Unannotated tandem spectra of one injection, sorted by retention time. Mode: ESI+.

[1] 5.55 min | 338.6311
337.107,100
176.023,38
158.012,34
98.976,15
265.089,13
145.103,13
95.049,11
274.096,11
134.993,10
140.004,10
199.038,10
256.087,9
153.009,9
234.085,9
116.986,8
243.099,7
305.087,6
185.060,6
185.078,6
211.146,6
225.084,6
160.015,6

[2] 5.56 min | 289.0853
275.075,100
266.069,60
229.085,28
257.065,26
251.068,13
170.040,8
248.059,6
211.073,6
269.082,6
175.043,5
267.073,5
187.041,4
285.043,4
276.078,4
289.085,4
277.075,4
258.064,3
267.030,3
183.083,3
266.294,3
273.046,2
231.080,2

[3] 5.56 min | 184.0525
161.036,100
170.041,89
179.046,35
152.031,32
182.046,15
133.042,12
161.012,10
159.972,9
155.085,8
172.038,7
171.080,6
164.813,6
115.032,6
157.068,6
170.222,5
173.049,5
178.188,5
184.050,5
155.058,5
160.037,5
156.045,4
138.032,4

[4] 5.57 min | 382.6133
371.104,100
266.070,55
380.112,28
275.074,23
362.099,19
229.086,16
257.064,15
285.041,15
303.054,11
372.108,11
175.039,7
248.061,6
155.083,5
304.056,5
313.144,5
187.040,4
266.038,4
179.047,4
170.040,4
267.075,4
211.075,3
321.057,3

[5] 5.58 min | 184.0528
161.037,100
170.041,91
179.046,69
182.052,28
152.033,15
143.024,13
157.074,13
142.986,11
155.091,11
175.044,9
161.010,7
105.032,7
166.039,7
170.215,7
120.018,7
162.034,7
177.982,6
130.959,6
173.050,6
159.969,6
145.066,5
150.022,5

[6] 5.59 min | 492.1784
264.099,100
282.110,14
265.100,12
251.067,9
269.078,3
386.114,3
266.069,2
229.086,2
261.180,2
305.128,2
252.072,1
476.135,1
371.106,1
262.111,1

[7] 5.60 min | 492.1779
264.099,100
282.110,23
265.100,15
251.068,13
489.229,7
490.234,4
283.112,3
252.073,3
281.081,3
269.078,3
266.104,2
378.107,2
229.083,2
273.074,2
386.110,2
305.129,2
306.126,1
445.239,1
275.062,1
384.139,1
371.122,1
267.032,1

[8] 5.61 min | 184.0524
161.034,100
170.040,89
179.048,29
105.032,20
155.089,13
170.188,13
124.025,12
152.029,12
173.048,12
142.049,10
182.045,9
150.046,8
145.027,8
154.027,8
168.067,8
133.038,7
161.014,7
144.988,7
159.972,7
184.050,7
179.000,6
128.062,6

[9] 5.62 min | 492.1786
489.224,100
264.098,75
490.227,38
282.110,19
265.103,17
445.236,16
251.067,10
401.247,10
286.069,6
446.239,6
373.177,6
283.112,5
261.182,4
371.107,4
402.252,3
269.079,3
489.159,3
252.070,3
378.100,3
266.076,3
258.072,3
229.092,3

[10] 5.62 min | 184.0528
170.041,100
161.034,52
105.032,48
179.046,46
152.030,27
182.051,26
133.036,10
155.084,10
159.969,9
128.063,7
157.066,7
143.958,7
95.050,6
130.083,6
162.048,6
161.961,6
177.983,6
162.012,6
171.041,6
117.980,5
154.068,5
155.014,5

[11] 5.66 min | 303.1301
240.105,100
249.112,43
229.086,38
263.009,18
290.072,17
206.070,16
228.168,16
229.871,15
249.996,15
263.075,15
284.843,15
272.063,14
280.948,14
175.080,13
182.096,13
219.154,13
252.852,13
271.103,13
174.090,13
207.119,13
271.150,13
201.159,12

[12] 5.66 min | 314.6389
240.110,100
249.113,48
215.083,17
206.077,16
219.081,16
262.104,15
230.093,14
274.113,14
271.112,13
149.057,13
227.095,12
197.093,12
241.112,11
239.100,10
218.116,10
303.088,10
301.084,8
257.077,7
239.035,7
261.159,7
229.087,6
227.117,6

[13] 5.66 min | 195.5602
170.041,100
161.035,100
179.045,75
193.057,69
152.030,36
182.051,30
133.042,14
143.026,13
124.037,11
184.053,10
128.057,9
162.038,9
132.031,8
175.206,7
155.048,6
155.084,6
175.049,6
183.065,6
156.041,6
173.042,6
173.029,5
160.928,5

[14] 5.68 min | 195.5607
170.041,100
161.036,74
193.057,51
179.045,27
182.048,21
173.043,16
152.030,13
184.053,9
171.044,8
174.971,6
191.058,5
157.062,5
194.059,5
143.027,5
183.077,4
174.861,4
185.059,4
129.066,4
156.977,3
175.024,3
158.034,3
166.832,3

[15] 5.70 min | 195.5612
170.041,100
161.036,62
193.057,53
179.046,33
152.030,32
184.053,11
155.085,9
143.023,8
133.040,7
182.052,6
173.047,6
174.972,5
169.980,5
134.026,4
157.059,4
181.817,4
170.187,4
115.030,4
179.147,4
184.196,4
161.203,3
169.063,3

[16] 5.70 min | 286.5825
266.070,100
275.074,96
229.087,44
257.064,42
273.069,23
211.078,17
255.067,14
213.046,13
88.100,10
264.072,10
161.038,10
211.052,10
261.939,9
278.089,9
285.058,9
265.096,9
278.189,9
214.060,9
277.708,9
153.056,8
208.058,8
145.064,8

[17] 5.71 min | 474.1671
246.088,100
371.105,98
251.068,92
229.086,82
266.068,44
269.077,38
257.067,29
275.078,23
380.115,22
303.054,19
175.037,14
357.123,12
252.078,11
372.108,11
247.094,10
185.056,9
360.109,8
321.069,8
142.051,7
263.027,7
264.078,7
266.234,7

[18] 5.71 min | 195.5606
170.041,100
161.037,99
193.056,60
179.047,35
182.052,23
152.033,15
184.055,13
155.087,12
191.053,11
142.048,11
174.974,10
173.048,9
133.041,9
172.038,8
143.022,8
185.056,8
193.025,8
150.025,7
129.067,7
156.053,6
128.061,6
165.916,6

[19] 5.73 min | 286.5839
275.076,100
266.068,76
229.090,40
257.070,25
243.097,19
175.038,15
257.293,13
267.159,12
274.062,11
141.074,10
273.068,10
229.031,10
214.051,9
227.008,9
248.055,9
202.024,9
239.069,9
231.096,8
246.090,8
265.894,8
266.036,8
275.042,8

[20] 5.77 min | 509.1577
281.079,100
251.067,30
299.090,24
269.080,15
401.116,15
282.081,15
300.096,7
259.093,7
290.081,6
410.119,5
395.121,4
285.048,3
506.654,3
252.073,3
229.086,3
305.087,3
386.116,3
322.106,3
260.098,2
392.106,2
506.138,2
296.081,2

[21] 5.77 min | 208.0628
185.046,100
194.051,83
208.063,33
176.040,18
143.994,12
167.029,10
200.048,9
171.078,9
194.947,8
149.064,7
191.924,6
151.014,6
172.055,6
184.053,6
185.095,6
183.072,6
124.081,6
162.011,6
199.055,6
193.965,5
160.031,5
161.021,5

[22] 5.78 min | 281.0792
281.079,100
181.091,1

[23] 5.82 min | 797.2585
281.079,100
539.168,34
299.089,33
282.082,18
540.170,8
536.165,6
300.093,5
416.123,4
536.658,3
541.174,2
259.097,2
425.127,1
537.164,1
322.110,1
283.084,1

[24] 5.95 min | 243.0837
175.035,100
227.070,51
113.962,40
97.987,39
189.048,30
173.044,27
232.079,27
202.084,26
119.046,24
171.082,24
156.095,23
201.052,23
130.999,22
154.983,22
156.036,22
147.040,21
228.080,21
157.029,21
190.050,21
200.072,21
95.083,20
131.966,20

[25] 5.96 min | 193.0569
170.040,100
161.034,80
152.033,48
179.045,34
167.070,28
191.053,24
190.062,21
171.052,18
193.055,18
160.029,15
107.068,14
181.099,14
154.077,11
170.954,11
173.048,10
178.027,10
136.046,9
182.049,9
156.052,8
184.057,8
129.066,7
143.017,7

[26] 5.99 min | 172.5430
150.014,100
170.042,57
161.038,53
148.014,28
122.018,22
149.994,15
152.032,11
102.968,10
104.006,10
132.002,10
169.058,9
147.044,8
155.050,8
125.163,7

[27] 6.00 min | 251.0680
251.069,100
227.956,13
137.061,12
159.037,12
169.213,12
85.054,11
207.089,10
235.091,10
195.029,8
234.946,8
105.033,8
230.933,7
106.073,7
121.067,7
195.056,6
198.105,5
226.946,4

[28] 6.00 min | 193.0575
170.041,100
193.060,48
161.040,26
156.045,12
139.022,11
179.048,10
153.007,10
163.124,9
152.032,9
126.044,8
143.023,8
144.155,8
184.057,8
189.050,8
128.018,7
157.065,7
170.959,7
124.053,7
177.037,6
181.828,6
139.054,5
135.045,5

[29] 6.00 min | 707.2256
251.069,100
479.147,45
476.138,36
371.105,27
269.079,25
252.069,12
266.069,12
380.109,11
257.067,9
477.143,9
275.072,8
480.149,7
229.084,5
187.094,5
497.155,5
496.659,4
303.054,3
362.107,3
369.125,3
497.652,3
248.062,3
584.165,3

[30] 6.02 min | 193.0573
170.040,100
161.035,45
179.046,21
152.031,17
169.976,12
182.049,10
157.036,8
172.023,8
134.015,7
169.996,7
125.063,7
173.060,6
193.055,6
83.058,5
175.044,5
188.969,5
135.044,5
131.004,5
168.056,5
170.952,5
191.003,5
184.020,4

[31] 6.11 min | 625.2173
262.078,100
280.086,98
400.125,62
392.129,55
271.077,50
504.173,49
505.174,46
279.076,41
289.087,40
383.122,39
288.083,39
391.120,36
622.028,35
384.112,32
512.669,26
270.075,24
512.177,24
394.131,23
386.125,23
401.124,20
297.085,20
333.060,17

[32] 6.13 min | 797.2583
281.078,100
539.167,36
299.089,27
282.082,15
540.173,9
536.162,6
416.121,5
536.660,4
300.091,4
296.083,2
541.178,2
322.104,2
407.113,2
283.085,1
537.165,1
287.076,1

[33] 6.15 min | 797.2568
281.078,100
539.168,34
299.088,28
282.080,18
540.168,9
300.091,5
283.083,2
541.181,2
539.111,1
536.666,1
259.094,1
536.146,1
416.125,1
322.102,1

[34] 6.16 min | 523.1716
265.083,100
281.078,16
266.087,12
299.088,6
282.090,3
267.092,2
272.052,2
507.504,2
300.091,1

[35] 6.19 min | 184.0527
170.041,100
161.036,56
179.046,49
142.988,17
152.030,13
113.961,12
128.061,12
133.139,11
161.206,10
172.038,10
133.964,10
133.978,10
173.055,9
177.981,9
171.040,8
178.036,8
134.078,8
118.958,8
129.066,8
159.968,8
181.057,8
144.993,6

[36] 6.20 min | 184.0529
170.041,100
161.037,73
179.047,49
152.028,18
180.046,17
160.058,14
156.045,11
168.046,10
171.035,9
126.047,9
133.038,8
143.019,8
159.973,8
161.965,8
170.011,8
172.971,8
174.977,8
182.045,8
128.060,8
177.977,8
175.040,8
121.049,7

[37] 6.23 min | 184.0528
170.044,100
161.037,59
179.049,50
182.050,19
159.968,16
152.030,14
177.980,12
141.003,9
128.064,8
165.170,8
159.076,8
156.135,7
180.021,7
129.059,7
141.070,7
172.005,7
144.005,6
97.971,6
184.055,6
139.074,5
142.046,5
168.985,5

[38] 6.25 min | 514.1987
286.120,100
272.092,64
287.124,23
273.092,15
257.067,10
511.229,6
512.352,5
229.084,4
511.156,4
228.065,4
175.035,4
173.096,3
259.096,3
288.133,3
251.066,3
399.109,3
271.082,3
161.060,3
203.039,3
295.169,3
200.073,3
358.148,3

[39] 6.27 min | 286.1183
286.114,100
271.086,10
266.071,10
270.079,10
242.079,4
229.088,3
273.078,3
118.138,3
275.063,3
203.080,2
224.071,2
272.085,2
275.100,2
284.100,2
282.053,2
155.076,2
243.095,2
275.314,2
265.061,2
152.055,2
257.258,2
129.069,2

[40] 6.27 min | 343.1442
222.092,100
343.144,53
221.106,40
119.050,35
105.033,31
224.108,17
223.096,13
91.052,10
122.062,6
106.037,5
194.099,3
323.159,3
235.110,3
120.053,2
241.100,2
325.135,2
277.160,2
227.067,2
222.031,2
163.080,1
118.064,1
238.132,1

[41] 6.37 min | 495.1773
267.098,100
265.080,18
268.102,18
251.067,14
266.090,5
308.124,3
477.151,3
378.102,2
275.079,2
267.040,2
252.069,2
290.079,2
269.077,2
478.521,2
257.077,2
266.993,2
285.113,2
387.132,2
378.132,2
121.028,1
230.088,1
303.055,1

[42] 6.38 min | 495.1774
267.098,100
265.084,54
251.068,20
266.088,16
268.102,11
269.080,8
267.066,8
229.080,8
371.085,5
306.120,4
272.050,4
245.082,3
170.026,3
273.127,3
366.865,3
249.072,3
400.141,3
482.113,3
457.211,3
236.032,3
256.244,3
262.904,3

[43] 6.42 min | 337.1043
337.106,100
303.058,17
229.087,16
290.880,16
133.100,15
228.147,14
307.666,14
326.919,13
335.144,13
264.022,12
225.885,12
300.191,10
254.042,10
275.879,10
279.118,10
265.051,9
312.929,9
245.091,8
330.936,8
248.946,8
318.052,8
145.104,8

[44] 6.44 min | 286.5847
266.070,100
275.081,80
229.085,36
285.043,22
282.088,20
273.073,18
265.087,16
149.019,15
266.768,15
181.090,14
131.053,13
245.075,13
165.053,13
262.940,12
124.035,12
260.032,12
263.902,12
236.090,11
249.025,11
284.068,11
274.059,11
174.064,10

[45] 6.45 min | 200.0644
177.045,100
176.012,21
194.987,18
186.052,16
126.038,15
188.980,14
129.070,14
185.047,14
189.047,14
165.088,11
176.977,11
184.087,11
159.045,11
197.058,11
158.003,11
139.022,10
180.947,10
139.052,10
192.980,10
99.030,9
182.008,9
173.097,8

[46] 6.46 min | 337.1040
337.103,100
107.083,8
312.901,7
305.089,7
242.921,7
290.894,7
201.165,6
194.907,6
293.051,6
321.063,6
155.976,6
190.041,6
235.012,6
291.140,6
314.920,6
175.041,5
255.152,5
335.187,5
226.052,5
264.142,5
209.100,4
306.999,4

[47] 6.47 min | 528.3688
528.368,100
451.325,8
288.084,6
83.047,6
287.077,5
301.176,5
223.149,5
434.320,4
191.145,4
311.240,4
273.062,4
100.078,4
199.153,4
182.108,3
355.150,3
433.308,3
470.186,3
301.256,3
229.045,3
514.650,3
353.245,3
469.124,3

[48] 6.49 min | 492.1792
492.177,100
251.070,38
265.083,34
264.100,26
267.099,15
266.085,11
252.066,10
386.107,8
175.036,6
245.081,6
272.064,5
306.111,4
203.066,3
265.139,3
275.070,3
321.251,3
268.095,3
229.091,3
273.064,3
282.113,3
267.035,3
184.073,3

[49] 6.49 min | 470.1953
242.118,100
470.197,47
414.131,19
243.122,15
229.090,13
200.076,7
175.037,5
415.139,4
146.058,4
198.089,4
188.072,4
397.266,4
252.103,3
201.057,3
246.128,3
200.110,3
201.080,3
398.277,3
221.091,3
271.201,3
252.121,2
214.036,2

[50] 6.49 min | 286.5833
266.070,100
275.078,76
274.071,20
284.941,19
257.064,17
229.082,14
226.052,11
234.064,11
285.070,10
284.809,10
135.065,9
204.937,9
234.948,9
266.731,9
195.105,9
207.048,9
263.940,8
134.057,7
201.044,7
273.073,7
175.039,7
208.048,7

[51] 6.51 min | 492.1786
265.084,100
492.182,76
251.072,44
264.101,23
184.071,19
266.066,16
267.094,15
349.057,14
386.112,14
380.124,12
281.077,12
245.074,10
269.078,10
377.831,10
430.827,10
374.901,9
418.837,8
266.116,8
383.098,8
490.234,8
430.855,7
187.062,7

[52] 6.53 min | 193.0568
170.042,100
161.036,47
152.033,34
193.057,32
179.047,31
184.058,16
152.193,13
139.043,12
178.054,12
157.040,11
82.014,11
161.061,10
161.200,9
182.936,9
182.834,9
150.065,8
181.055,8
163.955,8
134.937,7
175.108,7
183.161,7
128.014,6

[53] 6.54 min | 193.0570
170.043,100
193.059,75
161.035,40
191.053,30
155.088,19
183.070,16
170.206,16
148.025,16
179.053,15
169.017,13
179.031,13
157.064,11
152.026,11
157.044,10
165.053,10
170.991,10
182.051,9
154.045,8
170.820,7
171.078,7
89.055,6
190.160,5

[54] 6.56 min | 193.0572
170.042,100
161.038,45
152.030,27
133.041,16
179.043,14
106.021,12
135.044,12
157.067,12
156.185,11
170.020,11
178.055,10
154.025,10
145.064,10
193.055,10
132.014,9
118.036,8
127.960,8
167.066,6
162.870,5

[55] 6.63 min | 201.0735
178.059,100
187.061,53
201.074,36
176.978,24
140.030,20
192.070,16
149.037,16
176.109,13
142.037,12
171.053,11
177.982,10
153.069,10
180.022,9
169.058,9
174.037,9
158.957,9
187.040,9
158.044,7
194.993,7
199.073,7
140.063,7
172.037,7

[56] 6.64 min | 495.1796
267.100,100
251.067,53
285.110,48
268.104,34
269.078,20
387.150,11
245.117,10
252.072,9
265.078,8
274.085,7
283.091,6
270.082,6
492.177,6
286.110,6
308.127,5
291.112,5
396.140,5
247.128,5
246.123,5
266.074,4
387.652,4
388.135,4

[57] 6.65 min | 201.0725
178.057,100
187.063,50
190.066,18
169.053,13
189.052,11
176.974,10
187.041,9
97.059,8
158.968,8
184.178,5
186.062,5
148.026,5
151.039,5
171.074,4
189.779,4
199.078,4
133.024,4
154.072,4
160.049,4
128.952,4
148.049,4
115.979,4

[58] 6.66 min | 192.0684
178.058,100
187.064,90
190.067,32
192.068,15
169.049,8
139.041,7
169.074,7
170.046,7
149.032,6
179.056,6
180.049,5
153.034,5
131.023,5
133.029,4
138.917,4
183.063,4
143.050,4

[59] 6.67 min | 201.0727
178.057,100
187.064,74
201.072,48
169.056,19
192.070,14
154.025,11
196.875,9
151.043,9
176.972,9
117.936,6
159.041,6
88.072,6
157.049,6
160.123,6
170.189,6
148.191,5
169.187,5
153.071,5
180.053,5
188.985,5
128.058,5
168.087,5

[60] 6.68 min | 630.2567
395.151,100
508.201,82
291.107,56
508.704,50
395.655,30
282.103,24
404.154,17
509.201,15
396.153,14
386.155,7
245.117,6
406.659,6
292.107,6
404.659,5
394.131,5
529.214,4
507.193,4
397.146,4
229.085,4
405.164,3
528.712,3
273.092,3

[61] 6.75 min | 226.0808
175.038,100
159.044,43
131.049,22
224.078,21
213.051,19
143.048,17
187.038,16
215.079,14
214.048,14
128.062,13
212.068,12
187.075,11
173.025,11
202.048,10
168.055,10
139.041,9
201.089,9
123.923,9
184.973,8
203.069,8
211.074,8
200.051,8

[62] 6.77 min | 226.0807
175.037,100
131.049,27
194.055,26
203.062,22
187.043,22
147.046,21
212.068,20
215.071,16
201.055,16
173.061,14
221.078,14
119.046,13
213.056,13
159.045,11
187.076,11
189.059,10
155.087,9
211.052,9
201.087,9
214.059,7
185.096,7
184.966,7

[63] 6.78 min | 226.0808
175.038,100
187.036,50
213.052,50
212.070,49
159.043,41
203.064,33
115.047,27
173.092,25
214.049,23
131.050,20
212.046,20
155.088,18
183.078,18
185.078,18
201.053,17
111.980,15
224.080,15
155.871,15
187.071,14
222.099,14
141.069,12
168.990,12

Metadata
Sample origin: Citrus sinensis
Acquired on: maXis 4G
Preparation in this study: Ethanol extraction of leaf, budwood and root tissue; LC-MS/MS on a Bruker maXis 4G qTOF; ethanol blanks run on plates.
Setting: orchard grove
Material: Roots
Extract: ethanol
Disease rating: 4
Strain: Ruby Red scion
Health: Sick
Genotype: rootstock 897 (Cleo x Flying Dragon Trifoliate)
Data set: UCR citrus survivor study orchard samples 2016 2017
